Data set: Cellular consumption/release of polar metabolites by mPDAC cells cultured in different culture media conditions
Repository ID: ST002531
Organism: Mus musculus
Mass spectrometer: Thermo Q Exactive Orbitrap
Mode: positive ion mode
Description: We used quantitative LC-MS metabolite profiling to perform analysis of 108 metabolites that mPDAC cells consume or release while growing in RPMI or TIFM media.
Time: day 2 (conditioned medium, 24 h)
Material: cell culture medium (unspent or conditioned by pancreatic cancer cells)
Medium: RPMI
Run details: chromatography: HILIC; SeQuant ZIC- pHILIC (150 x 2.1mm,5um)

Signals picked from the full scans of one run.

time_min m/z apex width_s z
2.51 274.129 3.7e5 10 -
2.51 229.108 3.4e5 10 -
2.51 217.108 2.9e5 8 -
2.51 318.155 2.7e5 33 -
2.51 205.147 2.7e5 7 -
2.51 266.197 2.3e5 8 -
2.51 211.097 2.2e5 8 -
2.51 227.092 2.2e5 11 -
2.51 174.113 2.1e5 14 -
2.51 320.208 2.1e5 10 -
2.51 203.184 2.1e5 42 -
2.51 279.145 2.0e5 7 -
2.51 232.119 2.0e5 23 -
2.51 306.192 2.0e5 14 -
2.51 304.140 1.8e5 17 -
2.51 302.148 1.8e5 12 -
2.51 121.097 1.7e5 6 -
2.51 257.103 1.7e5 6 -
2.51 259.118 1.7e5 11 -
2.51 216.160 1.6e5 6 -
2.51 283.117 1.5e5 14 -
2.51 177.113 1.5e5 6 -
2.51 300.145 1.4e5 19 -
2.51 311.111 1.4e5 8 -
2.51 159.547 1.4e5 12 -
2.51 173.118 1.3e5 12 -
2.51 296.171 1.3e5 5 -
2.51 262.145 1.2e5 10 -
2.51 264.181 1.2e5 13 -
2.51 220.119 1.1e5 10 -
2.51 212.129 1.0e5 11 -
2.51 161.097 1.0e5 24 -
2.51 250.166 9.5e4 8 -
2.51 200.129 8.9e4 14 -
2.51 174.909 8.9e4 5 -
2.53 184.061 5.3e5 11 -
2.53 165.114 4.7e5 11 -
2.53 280.166 4.0e5 12 -
2.53 199.097 3.4e5 10 -
2.53 739.607 1.3e5 20 -
